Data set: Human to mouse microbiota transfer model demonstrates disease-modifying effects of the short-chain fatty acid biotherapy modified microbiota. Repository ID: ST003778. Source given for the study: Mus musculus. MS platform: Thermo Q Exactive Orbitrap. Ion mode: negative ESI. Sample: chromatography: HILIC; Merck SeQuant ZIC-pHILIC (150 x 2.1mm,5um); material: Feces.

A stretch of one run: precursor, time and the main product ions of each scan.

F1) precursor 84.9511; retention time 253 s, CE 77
strong (>30%): 84.9510
medium (5-30%): 68.9560

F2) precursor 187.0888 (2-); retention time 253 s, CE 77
strong (>30%): 78.9588 79.9571 80.9650
medium (5-30%): 63.9621 81.9530 125.0971

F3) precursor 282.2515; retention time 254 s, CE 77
strong (>30%): 79.9572 95.9522 96.9599 282.2519
weak (<5%): 80.9648 91.8760 92.0639 92.0687 114.9014 259.1361

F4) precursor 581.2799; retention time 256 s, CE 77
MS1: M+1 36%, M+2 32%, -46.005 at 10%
strong (>30%): 78.9588 79.9571 96.9600 581.2779
medium (5-30%): 80.9650 95.9520 152.9957 279.2323 281.2482 519.2771

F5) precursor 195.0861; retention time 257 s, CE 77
strong (>30%): 79.9572 80.9650
medium (5-30%): 96.9600
weak (<5%): 78.9588

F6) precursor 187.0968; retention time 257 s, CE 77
strong (>30%): 78.9588 79.9571 80.9650
medium (5-30%): 63.9621 125.0970
weak (<5%): 81.9529

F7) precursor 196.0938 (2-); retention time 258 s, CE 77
strong (>30%): 79.9572 80.9650
medium (5-30%): 82.9608 96.9600
weak (<5%): 153.1284

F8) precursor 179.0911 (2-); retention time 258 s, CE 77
strong (>30%): 79.9572
medium (5-30%): 78.9588
weak (<5%): 81.9530

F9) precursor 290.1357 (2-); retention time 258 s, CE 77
strong (>30%): 79.9571 96.9600 290.1358 519.2783
medium (5-30%): 80.9650 95.9521 281.1304 343.1217 517.2615 520.2815

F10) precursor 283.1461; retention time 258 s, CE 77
strong (>30%): 79.9571 95.9522 96.9600 283.1460
medium (5-30%): 81.9528 98.9557
weak (<5%): 80.9649 281.1308

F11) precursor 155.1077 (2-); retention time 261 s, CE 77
strong (>30%): 71.0135 127.0763 155.1077 195.1389 209.1544 223.1700
medium (5-30%): 59.9849 113.0606 181.1234 237.1855

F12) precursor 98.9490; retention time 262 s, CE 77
strong (>30%): 98.9490
medium (5-30%): 82.9540
weak (<5%): 60.9927 83.0501

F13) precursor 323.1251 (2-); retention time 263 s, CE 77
strong (>30%): 79.9572 95.9522 96.9600 323.1242
medium (5-30%): 80.9650 130.0871 308.1012 308.6027 309.1055 324.6321

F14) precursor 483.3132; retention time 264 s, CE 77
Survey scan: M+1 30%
strong (>30%): 78.9588 79.9571 96.9600 152.9957 483.3135
medium (5-30%): 98.9558 124.0073 255.2327
weak (<5%): 80.9650

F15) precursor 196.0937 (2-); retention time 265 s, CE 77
strong (>30%): 79.9572 80.9650
medium (5-30%): 78.9588 96.9600 153.1283
weak (<5%): 82.9608

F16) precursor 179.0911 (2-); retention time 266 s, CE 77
strong (>30%): 79.9572
weak (<5%): 81.9529

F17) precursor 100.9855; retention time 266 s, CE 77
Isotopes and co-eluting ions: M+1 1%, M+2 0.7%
strong (>30%): 56.9954 60.9927 84.9510
medium (5-30%): 92.0653
weak (<5%): 71.0108

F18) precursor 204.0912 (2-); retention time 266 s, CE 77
strong (>30%): 79.9572 80.9650 96.9600
medium (5-30%): 82.9609 95.9521 171.1025 209.1180
weak (<5%): 59.0135 81.9529 137.0969

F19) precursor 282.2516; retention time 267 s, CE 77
strong (>30%): 79.9571 95.9522 96.9600 282.2519
medium (5-30%): 92.0649 235.0646

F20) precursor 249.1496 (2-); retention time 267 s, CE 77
strong (>30%): 249.1495
medium (5-30%): 79.9572 240.1444 261.1494 371.2591 372.2620 437.3058 438.3088
weak (<5%): 80.9650 164.0715

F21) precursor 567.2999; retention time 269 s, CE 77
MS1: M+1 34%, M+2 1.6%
strong (>30%): 79.9572 95.9522 96.9600 567.2990
medium (5-30%): 537.2506 538.2541
weak (<5%): 63.0354 78.9590 80.9650 491.2834

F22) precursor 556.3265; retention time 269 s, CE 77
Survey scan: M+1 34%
strong (>30%): 78.9588 255.2327
medium (5-30%): 79.9572 80.9650 96.9600 96.9693 114.0559 125.0008 152.9957 556.3322

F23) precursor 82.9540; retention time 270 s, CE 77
strong (>30%): 82.9540
medium (5-30%): 66.9589

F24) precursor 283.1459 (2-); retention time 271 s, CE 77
strong (>30%): 79.9572 95.9522 96.9600 283.1460 437.2362
medium (5-30%): 303.1263 438.2399 439.2372
weak (<5%): 435.2195 507.2770

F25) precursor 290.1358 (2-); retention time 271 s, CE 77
strong (>30%): 79.9572 96.9600 290.1359 519.2784
medium (5-30%): 80.9650 95.9522 281.1306 343.1214 520.2822 521.2787

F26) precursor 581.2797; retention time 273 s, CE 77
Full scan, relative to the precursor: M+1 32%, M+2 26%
strong (>30%): 78.9588 79.9572 96.9600 152.9957 581.2781
medium (5-30%): 80.9650 95.9521 279.2325 281.2484 519.2755

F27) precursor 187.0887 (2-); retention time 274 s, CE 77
strong (>30%): 79.9572 80.9650
medium (5-30%): 63.9621 78.9588 125.0971
weak (<5%): 81.9529

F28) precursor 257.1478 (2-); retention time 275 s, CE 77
strong (>30%): 79.9572 96.9600 108.0216 109.0295 151.0399 226.1468 257.1474 391.3008 441.2996 453.3008

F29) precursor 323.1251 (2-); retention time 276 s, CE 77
strong (>30%): 79.9572 96.9600 323.1242
medium (5-30%): 80.9650 95.9522 114.0560 130.0872 308.1012 308.6024 309.1070

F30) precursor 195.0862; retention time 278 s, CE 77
strong (>30%): 79.9572 80.9650
medium (5-30%): 78.9588 96.9600

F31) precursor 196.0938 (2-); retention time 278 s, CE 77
strong (>30%): 79.9572 80.9650
medium (5-30%): 78.9588 81.9530 82.9608 211.1339
weak (<5%): 96.9600

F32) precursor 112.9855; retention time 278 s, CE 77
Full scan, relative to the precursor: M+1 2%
strong (>30%): 68.9954

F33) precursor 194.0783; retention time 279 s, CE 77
strong (>30%): 78.9589 79.9572 80.9650
weak (<5%): 96.9600 109.0657

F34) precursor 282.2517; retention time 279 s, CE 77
strong (>30%): 79.9571 95.9522 96.9600
medium (5-30%): 268.1223 282.2516
weak (<5%): 235.0634

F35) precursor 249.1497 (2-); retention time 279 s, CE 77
strong (>30%): 249.1494
medium (5-30%): 79.9571 241.1519 250.6591 261.1492 371.2587 372.2622 437.3056 438.3096 439.3254

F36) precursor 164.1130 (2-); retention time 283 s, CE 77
strong (>30%): 71.0135 79.9572 141.0921 147.0451 149.0095 164.1131 171.1026 185.1183 241.1808
medium (5-30%): 119.0501

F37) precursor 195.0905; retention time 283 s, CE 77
strong (>30%): 79.9572 80.9650
medium (5-30%): 78.9588

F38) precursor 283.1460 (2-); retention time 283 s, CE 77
strong (>30%): 79.9572 95.9522 283.1460 437.2361
medium (5-30%): 96.9600 438.2396
weak (<5%): 303.1275 439.2371 489.2669 507.2791

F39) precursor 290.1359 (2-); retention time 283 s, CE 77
strong (>30%): 79.9572 83.0501 95.9522 96.9600 290.1359 437.2362 519.2790
medium (5-30%): 80.9650 503.2881 520.2821

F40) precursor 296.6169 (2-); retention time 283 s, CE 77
strong (>30%): 79.9571 96.9600 296.6168
medium (5-30%): 80.9650 106.9807 124.0073 496.2731
weak (<5%): 98.9558 494.2589 497.2778

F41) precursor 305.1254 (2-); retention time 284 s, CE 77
strong (>30%): 96.9600
medium (5-30%): 79.9572 305.1249 513.2889
weak (<5%): 80.9650 95.9522 98.9558

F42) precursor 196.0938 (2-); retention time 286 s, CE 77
strong (>30%): 79.9572 80.9650
medium (5-30%): 78.9588 211.1338
weak (<5%): 81.9531

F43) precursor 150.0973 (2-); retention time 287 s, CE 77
strong (>30%): 79.9572 108.0454 136.0165
medium (5-30%): 74.0244 107.0500 123.0090 123.0449 150.0971 213.1500 239.2015

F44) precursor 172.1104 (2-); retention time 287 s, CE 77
strong (>30%): 79.9572 80.9650 172.1091
medium (5-30%): 59.0135 127.1127 130.0872 149.0607 155.1080 201.1131 257.1755

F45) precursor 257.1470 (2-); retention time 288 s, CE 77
strong (>30%): 79.9571 80.9650 109.0294 135.0450 226.1467 235.1522 257.1472 391.3006 441.3005 453.3008

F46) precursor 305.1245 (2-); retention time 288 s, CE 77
strong (>30%): 96.9600
medium (5-30%): 79.9571 80.9650 95.9522 305.1255 513.2886
weak (<5%): 98.9558

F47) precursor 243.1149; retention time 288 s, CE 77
strong (>30%): 96.9600
medium (5-30%): 79.9572 95.9522 98.9558 130.0873 199.1815 243.1150
weak (<5%): 191.0383

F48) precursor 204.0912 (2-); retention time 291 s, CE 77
strong (>30%): 79.9571 80.9650 96.9600
medium (5-30%): 75.0085 82.9608 95.9522 157.1232 171.1024
weak (<5%): 59.0134 155.1075

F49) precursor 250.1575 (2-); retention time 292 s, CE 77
strong (>30%): 250.1571
medium (5-30%): 79.9571 241.1519 241.6542 263.1648 371.2582 437.3048 439.3227 440.3264
weak (<5%): 438.3100

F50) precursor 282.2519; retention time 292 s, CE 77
strong (>30%): 79.9571 95.9522 96.9599
medium (5-30%): 80.9650 282.2522
weak (<5%): 235.0643

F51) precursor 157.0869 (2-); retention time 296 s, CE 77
strong (>30%): 79.9572 157.0869
medium (5-30%): 59.0135 71.0135 85.0658 88.0402 111.0814 113.0972 139.0763 257.1756

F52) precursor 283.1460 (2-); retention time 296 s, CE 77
strong (>30%): 79.9572 283.1462 437.2363
medium (5-30%): 80.9650 95.9522 96.9600 253.1443 438.2403
weak (<5%): 439.2367 507.2763

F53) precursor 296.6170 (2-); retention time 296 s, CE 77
strong (>30%): 79.9572 96.9600 296.6169
medium (5-30%): 80.9650 106.9808 124.0072 496.2735 497.2767
weak (<5%): 98.9558

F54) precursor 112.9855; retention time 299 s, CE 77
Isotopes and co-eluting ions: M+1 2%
strong (>30%): 68.9954
weak (<5%): 112.9855

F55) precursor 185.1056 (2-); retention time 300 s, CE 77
strong (>30%): 79.9571 80.9650 81.0344 83.0501 102.0560 142.0872
medium (5-30%): 59.0134 71.0136 115.0762 125.0971

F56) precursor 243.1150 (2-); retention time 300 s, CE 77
strong (>30%): 96.9600 243.1147
medium (5-30%): 79.9572 95.9522 345.1376 389.2692
weak (<5%): 98.9558

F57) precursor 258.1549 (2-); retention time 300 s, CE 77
strong (>30%): 79.9572 109.0295 135.0450 249.1494 258.1549 437.3066 455.3171
medium (5-30%): 80.9650 151.0400 391.2997

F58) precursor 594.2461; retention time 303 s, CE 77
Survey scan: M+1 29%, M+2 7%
strong (>30%): 79.9571 514.2838 515.2870
medium (5-30%): 80.9650 106.9807 124.0072

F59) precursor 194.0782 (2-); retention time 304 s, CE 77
strong (>30%): 79.9572 80.9650 151.0399
medium (5-30%): 59.0134 78.9588 107.0502 123.0450 136.0166 150.0555 151.0877

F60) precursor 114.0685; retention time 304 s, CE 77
strong (>30%): 68.9954
